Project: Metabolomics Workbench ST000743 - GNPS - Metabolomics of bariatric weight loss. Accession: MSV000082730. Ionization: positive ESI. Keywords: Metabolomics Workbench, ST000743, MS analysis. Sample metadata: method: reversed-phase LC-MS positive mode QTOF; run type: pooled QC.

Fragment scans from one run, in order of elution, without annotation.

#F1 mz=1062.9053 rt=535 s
abundant (>30%):
672.6262 1062.9060
low abundance (<10%):
413.2632 1045.8234

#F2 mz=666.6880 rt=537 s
abundant (>30%):
648.6594
less abundant (10-30%):
369.3558
low abundance (<10%):
630.6370 631.5447 279.2835 278.2873 280.2955 649.6476 610.4011 311.2958 498.2785 59.0630 554.3400 298.3062 647.4609 631.6393 631.5831 279.2978

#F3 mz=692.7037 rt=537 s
abundant (>30%):
692.7036
less abundant (10-30%):
414.2703 413.2672
low abundance (<10%):
59.0623 301.1415 302.1438 634.6412 657.5853 264.1732 674.6454 339.2886 393.3327

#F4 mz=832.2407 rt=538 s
abundant (>30%):
832.2430
less abundant (10-30%):
355.0707
low abundance (<10%):
281.0504 503.1103 221.0825 429.0915 341.0169 415.0319 577.1270 649.5170 773.5150 815.2200 266.9983 773.4907 184.0723 207.0296 295.1011 400.9859

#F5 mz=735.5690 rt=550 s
abundant (>30%):
735.5773
low abundance (<10%):
552.5063 462.3690 461.3607 551.5159 88.1114 184.0711 550.4865 519.4351 369.3508 576.5117 438.4016 313.2741 349.2099 282.2788 546.4545 617.1821 185.0755

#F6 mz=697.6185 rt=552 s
abundant (>30%):
370.3544 369.3507
less abundant (10-30%):
311.2223
low abundance (<10%):
680.5666 680.6177 293.2118 312.2242 294.2144 147.1163

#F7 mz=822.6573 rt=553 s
abundant (>30%):
822.6494
less abundant (10-30%):
501.3933 762.6180
low abundance (<10%):
680.6205 599.5078 184.0721 718.5881 599.4879 549.3875 287.2353 313.2820 523.4311 804.7629 805.6048 493.3721 763.5814 161.1349 269.2245

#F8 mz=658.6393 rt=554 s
abundant (>30%):
640.6299
less abundant (10-30%):
360.3530 658.6448

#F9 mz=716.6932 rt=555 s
abundant (>30%):
716.6942
less abundant (10-30%):
59.0626
low abundance (<10%):
575.5099 699.5767

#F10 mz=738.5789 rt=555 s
abundant (>30%):
738.5776
less abundant (10-30%):
680.6205
low abundance (<10%):
577.5139 439.3792 464.3852 465.3846 521.4401 440.3832 441.3838 703.5856 438.3619 80.9480 576.5056 466.4065 580.5394 550.4911 520.4456 465.4053

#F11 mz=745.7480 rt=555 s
abundant (>30%):
88.1134 687.5800 184.0759 604.5240 727.6612
less abundant (10-30%):
641.6255 517.4362 644.6788 680.6655 643.6382 640.6339 573.4841 219.1702 88.0815 687.5494 685.4960 657.6953
low abundance (<10%):
527.4757

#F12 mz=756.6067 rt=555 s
abundant (>30%):
756.6011
less abundant (10-30%):
696.5861 337.2413
low abundance (<10%):
184.0704 397.2852 360.3445 355.2526 636.5298 365.1462 416.3068 721.6163

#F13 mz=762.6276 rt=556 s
abundant (>30%):
680.6201 465.3940 491.4070 545.4537 601.5161 573.4827 463.3763
less abundant (10-30%):
517.4258 519.4429 745.6393 547.4697 467.4100
low abundance (<10%):
575.5050 489.3936 184.0722 493.4240 702.6065 579.5212

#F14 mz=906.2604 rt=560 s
abundant (>30%):
906.2597
less abundant (10-30%):
429.0901
low abundance (<10%):
355.0700 341.0151 281.0508 221.0850 184.0748 415.0340 503.1115 427.7355 889.2350 577.1225 889.6744 207.0361 623.5057

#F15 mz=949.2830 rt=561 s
abundant (>30%):
949.2917
low abundance (<10%):
59.0629 782.6200 867.7188 888.7191 867.6868 932.7477 889.4576 887.5308 905.5485 889.5860 864.5777 829.6373 809.6036

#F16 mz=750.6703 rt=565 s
abundant (>30%):
750.6631
less abundant (10-30%):
88.1121 549.4889
low abundance (<10%):
477.3981 453.3938 575.5047 479.4059 451.3738 505.4175 493.4332 748.1710 521.4446 491.4124 535.4657 494.5017 732.7265 733.6328 465.4025

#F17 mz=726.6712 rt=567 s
abundant (>30%):
726.6760
less abundant (10-30%):
685.4331
low abundance (<10%):
88.1118 467.3996 666.4572 481.4336 509.4447 691.6409 543.5002 709.5314 523.4750 709.4995 691.6724 495.4372 439.3623 667.4468 524.4656 453.3636

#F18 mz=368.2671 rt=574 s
abundant (>30%):
88.1124 368.2653 89.1157
low abundance (<10%):
323.3205 90.1179 199.9671 102.0896 267.1902 333.2762

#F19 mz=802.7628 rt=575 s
abundant (>30%):
784.7558 601.5161 579.5288
less abundant (10-30%):
578.5244 503.4066 505.4249 528.4174 529.4138 502.4972 264.2662
low abundance (<10%):
522.5280 573.4875 502.3943 520.5101 184.0724 545.4623 575.5040 531.4352

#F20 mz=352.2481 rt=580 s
abundant (>30%):
74.0978 352.2495
low abundance (<10%):
279.0878 57.0717 279.1542

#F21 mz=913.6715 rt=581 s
abundant (>30%):
913.6742 602.5225 601.5177
less abundant (10-30%):
896.7416 600.5084
low abundance (<10%):
599.5002 88.1120 616.5005 615.4897 614.4991 897.7036

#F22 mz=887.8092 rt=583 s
abundant (>30%):
576.5057 575.5025 870.7264
less abundant (10-30%):
578.5215 577.5173
low abundance (<10%):
614.4832 852.7164 613.4841

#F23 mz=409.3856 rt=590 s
abundant (>30%):
409.3875 392.2869 149.0228 150.0255
less abundant (10-30%):
177.1616 271.2409
low abundance (<10%):
280.1777 338.2428 167.0327 280.1586 71.0874 191.1746 113.1283 279.1698 163.1501 109.1053 168.0341 147.1150

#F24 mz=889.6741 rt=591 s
abundant (>30%):
889.6734
less abundant (10-30%):
602.5240 601.5166 576.5045
low abundance (<10%):
88.1130 604.5388 575.5073 872.7476 578.5253 603.5465 574.4886 590.4819 577.5280 823.6823 89.1160 573.4862 592.5063 616.4996

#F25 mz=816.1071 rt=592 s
abundant (>30%):
577.5222 184.0722 549.4944 543.4476
less abundant (10-30%):
545.4504 575.5124 758.6022 519.4341 573.4995 517.4235 493.4301 798.7463 758.5534
low abundance (<10%):
551.5125 543.4216 282.0539 551.4936 185.0846

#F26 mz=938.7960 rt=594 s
abundant (>30%):
938.7888
less abundant (10-30%):
627.5353 625.5190
low abundance (<10%):
921.7576 603.5334 623.5082 88.1125 617.5152 615.4973 339.2909 577.5179 639.4966 601.5186 629.5507 549.4844 903.7523 599.5194 651.5468

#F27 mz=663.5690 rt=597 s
abundant (>30%):
607.3922 551.3265 663.5746 369.3531 495.2696
less abundant (10-30%):
439.2045
low abundance (<10%):
295.2286 646.6887 147.1131 383.1289 383.1469 277.2147 327.0833 243.2176 151.1526 257.2351 247.2456 661.3076

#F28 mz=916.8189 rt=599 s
abundant (>30%):
605.5401 604.5383 899.7585
less abundant (10-30%):
603.5357
low abundance (<10%):
617.5052 616.5004 602.5263 88.1123 601.5154 599.4979 615.4938 881.7507

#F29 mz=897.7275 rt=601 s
abundant (>30%):
880.7478 600.5065 599.5029 602.5221 598.4919 601.5203 597.4884
less abundant (10-30%):
862.7389
low abundance (<10%):
261.2221 894.9116 263.2375 626.5240 337.2744 574.4940 338.2796 264.2411 262.2247 339.2896

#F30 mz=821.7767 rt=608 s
abundant (>30%):
548.4758 576.5076 524.4761 547.4728 550.4922 523.4726 522.4610 575.5038
less abundant (10-30%):
549.4886 521.4574 578.5237 604.5379
low abundance (<10%):
577.5201 552.5060 804.7178 520.4425 551.5005 603.5329

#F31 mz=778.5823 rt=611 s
abundant (>30%):
778.5930 116.1425
less abundant (10-30%):
743.6134 221.0486 743.6490
low abundance (<10%):
507.4716 473.3109 491.3230 761.7045 731.5995 473.3353 461.3018 431.2749 561.5086 743.7410 725.6078

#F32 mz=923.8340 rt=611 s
abundant (>30%):
602.5235 906.7648 601.5198 624.5081 626.5236 604.5386 576.5079
less abundant (10-30%):
623.5044 650.5242 575.5045 625.5211 603.5360 339.2900 649.5184
low abundance (<10%):
287.2377 578.5212 888.7526 600.5093

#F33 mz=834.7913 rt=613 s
abundant (>30%):
561.4882 575.5038 537.4876 535.4722 563.5036 549.4880
less abundant (10-30%):
589.5201 547.4714 577.5189
low abundance (<10%):
817.7286 603.5370 263.2361 832.0870 591.5381

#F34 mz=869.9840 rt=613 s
abundant (>30%):
782.5654 571.4625 551.5079 550.4775 855.7314 853.7202
less abundant (10-30%):
599.4944 588.6027 811.5885 597.4810 598.5143 599.5276 595.5083 588.5923 573.4930 852.6933 852.7303 265.2763

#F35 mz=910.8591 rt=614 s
abundant (>30%):
589.5182 892.8474 893.7580
less abundant (10-30%):
611.5022 625.5173 563.5021 637.5161 613.5165 623.5011 577.5181 612.6060 601.5193
low abundance (<10%):
651.5342 606.6148 264.2671 287.2363 591.5311 575.5014

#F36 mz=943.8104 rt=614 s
abundant (>30%):
88.1129
less abundant (10-30%):
89.1158
low abundance (<10%):
632.5757 877.7392 89.0717 639.4997 926.8040 602.5194 641.5059 925.8448 631.5516 940.8267 940.9182 940.6934 628.5391

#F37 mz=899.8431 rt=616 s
abundant (>30%):
882.7622 600.5059 602.5208 604.5370 599.5026 601.5182 626.5224 576.5067 603.5348
less abundant (10-30%):
578.5218 625.5190 575.5037 864.7535 577.5187 598.4916 628.5380 550.4921
low abundance (<10%):
339.2894

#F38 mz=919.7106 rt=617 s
abundant (>30%):
919.7180 88.1129
less abundant (10-30%):
604.5397
low abundance (<10%):
603.5333 89.1155 576.5072 614.8983 901.8668 853.7303 578.5208 575.5020 577.5214 902.7898 620.5347 89.0720 637.6331 916.9136 613.8914

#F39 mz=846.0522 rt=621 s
abundant (>30%):
549.4891 573.5079 828.8182 575.4968
less abundant (10-30%):
758.5737 573.4691 547.4923 184.0810 265.2614 574.4899 548.5645
low abundance (<10%):
589.6067 575.5239 547.4593

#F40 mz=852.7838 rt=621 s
abundant (>30%):
852.7826
less abundant (10-30%):
578.5113 579.5158 577.5068 553.5051
low abundance (<10%):
552.4984 554.5130 551.4957 580.5292 576.5040 555.5157 581.5266 550.4864 835.7610 606.5477 605.5392 607.5605

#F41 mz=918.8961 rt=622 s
abundant (>30%):
613.8908 614.8960
low abundance (<10%):
612.8868 88.1128 615.8989

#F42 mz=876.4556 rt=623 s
abundant (>30%):
602.5217 576.5055 578.5205 577.5112 603.5250 579.5245 575.5029 601.5185
less abundant (10-30%):
859.7672 604.5372
low abundance (<10%):
605.5407 858.7642 841.7560 263.2365 264.2393 265.2514 873.9919 313.2738

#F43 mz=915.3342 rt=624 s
abundant (>30%):
915.3335 611.8792 610.8728 612.8848
less abundant (10-30%):
613.8912
low abundance (<10%):
609.8666 614.8940 912.4078

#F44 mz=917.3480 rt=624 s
abundant (>30%):
917.3446 612.8837 613.8904
less abundant (10-30%):
611.8792 614.8951
low abundance (<10%):
914.4129

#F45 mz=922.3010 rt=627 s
abundant (>30%):
922.3049
low abundance (<10%):
616.9086 615.9070 617.9086 577.5240 601.5137 612.8806 649.5285

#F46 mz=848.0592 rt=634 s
abundant (>30%):
575.5065 576.4994 550.5021 830.7369 602.5220 577.5188 603.5431 549.4892 574.4785 549.4660 573.4943 574.5080
less abundant (10-30%):
551.5034 565.5241 576.6136 548.4659 576.5220 551.4863

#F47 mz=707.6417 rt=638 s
abundant (>30%):
707.6447
less abundant (10-30%):
59.0625
low abundance (<10%):
671.5789 385.3689 386.3661 671.5456 383.3586 384.3693

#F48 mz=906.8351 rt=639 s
abundant (>30%):
906.8339
less abundant (10-30%):
605.5438 607.5536 606.5460
low abundance (<10%):
604.5332 603.5265 608.5630 609.5606 889.8108 576.5057 577.5018 601.5196 633.5741 632.5640 602.5267 580.5338 579.5291 631.5582

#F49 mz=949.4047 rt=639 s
abundant (>30%):
949.4030
less abundant (10-30%):
644.9404 645.9506 612.8865
low abundance (<10%):
613.8980 646.9471 643.9406 301.1388 102.1286 603.5253 611.8699 643.9650 932.8022

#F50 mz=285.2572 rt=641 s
abundant (>30%):
285.2603
less abundant (10-30%):
227.0004
low abundance (<10%):
161.1335 155.0348 229.1099 201.1595 107.0855 187.1474 147.1135 135.1180 203.1754 81.0714 116.9636 243.2101 203.1854 109.1084 88.1132

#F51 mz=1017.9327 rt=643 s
abundant (>30%):
1017.9355 369.3515
low abundance (<10%):
959.8030 737.6981 957.7358 935.8088 647.5787 649.6096

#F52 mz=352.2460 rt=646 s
abundant (>30%):
74.0976 352.2494
low abundance (<10%):
102.1314

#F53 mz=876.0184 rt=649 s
abundant (>30%):
602.5222 576.5103 578.5239 577.5226 575.5049 601.5219
less abundant (10-30%):
858.7648 604.5381 603.5341
low abundance (<10%):
263.2385

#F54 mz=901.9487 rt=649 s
abundant (>30%):
602.5214 604.5430 601.5193 603.5275
less abundant (10-30%):
884.8022 884.9060
low abundance (<10%):
628.5480 884.7686 884.7444 578.5105 579.5541 578.5281 580.5333 577.5102 602.6221 579.5153 599.5209 576.5025

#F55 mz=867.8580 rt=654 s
abundant (>30%):
580.5365 579.5330

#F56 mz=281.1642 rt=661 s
abundant (>30%):
151.0276 150.0260 149.0227
less abundant (10-30%):
281.1660 207.0919
low abundance (<10%):
206.0909 205.0830 121.0299 122.0320 123.0333

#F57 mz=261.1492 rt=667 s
abundant (>30%):
98.9727 261.1484 200.0636
less abundant (10-30%):
141.0076
low abundance (<10%):
158.9950 140.0025

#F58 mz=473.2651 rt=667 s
abundant (>30%):
473.2699 413.2640
less abundant (10-30%):
414.2747 413.2813 59.0624 413.0375 456.4113 414.2561
low abundance (<10%):
59.0727 301.1350 301.1497

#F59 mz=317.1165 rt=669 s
abundant (>30%):
317.1175
low abundance (<10%):
256.9625 282.2498 220.9815 212.9384 128.9569 214.9564 259.0947 257.2430

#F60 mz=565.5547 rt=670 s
abundant (>30%):
282.2793 310.3111 299.3138 309.3255
less abundant (10-30%):
548.3373 71.0865 529.5076
low abundance (<10%):
548.4282 327.3277

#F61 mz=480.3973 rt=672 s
abundant (>30%):
480.3906 88.1128
less abundant (10-30%):
89.1150 167.9924
low abundance (<10%):
462.2547 462.2397 372.9736 463.3997 297.0874

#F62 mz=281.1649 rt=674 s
abundant (>30%):
151.0285 150.0264 149.0233
less abundant (10-30%):
281.1663 207.0910
low abundance (<10%):
206.0900 121.0293 205.0840 122.0329 123.0309

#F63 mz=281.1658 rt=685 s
abundant (>30%):
151.0275 150.0260 149.0223
less abundant (10-30%):
281.1651 207.0908
low abundance (<10%):
206.0890 205.0859 122.0316 121.0277 123.0348

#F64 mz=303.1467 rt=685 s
abundant (>30%):
303.1472
low abundance (<10%):
285.1721 242.9734 230.2184 185.0174 247.0911 88.1137 285.1569 119.0267 286.1647

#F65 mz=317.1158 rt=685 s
abundant (>30%):
317.1174
low abundance (<10%):
128.9534 282.2542 196.9602 300.2702 151.1452 59.0633

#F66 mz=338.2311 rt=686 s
abundant (>30%):
338.2292 59.0631
less abundant (10-30%):
60.0828 60.0644 277.9973 279.1658
low abundance (<10%):
149.0236 321.3273 321.2514 321.2741 142.1280 233.9662 246.1846 237.1256 83.0845

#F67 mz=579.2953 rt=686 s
abundant (>30%):
301.1402
less abundant (10-30%):
579.2894

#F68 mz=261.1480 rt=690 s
abundant (>30%):
98.9748 242.9663
less abundant (10-30%):
159.9943 156.9649 141.0073 201.0592 99.9749 242.9764 159.0335
low abundance (<10%):
201.0271

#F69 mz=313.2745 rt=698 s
abundant (>30%):
149.0227 91.0545
less abundant (10-30%):
205.0860 313.2715
low abundance (<10%):
269.0413 239.0685 105.0290 226.9864 263.2360 281.2524 227.9997 296.2074 269.0295 187.0333 65.0408 271.9356 121.0297

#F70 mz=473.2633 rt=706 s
abundant (>30%):
473.2651 413.2696
less abundant (10-30%):
59.0628
low abundance (<10%):
301.1379 414.2685 324.9974 195.0328 88.1145 226.9991 102.1271 210.9960 456.2257 438.9346 414.8867 410.8831 352.9424 413.0502
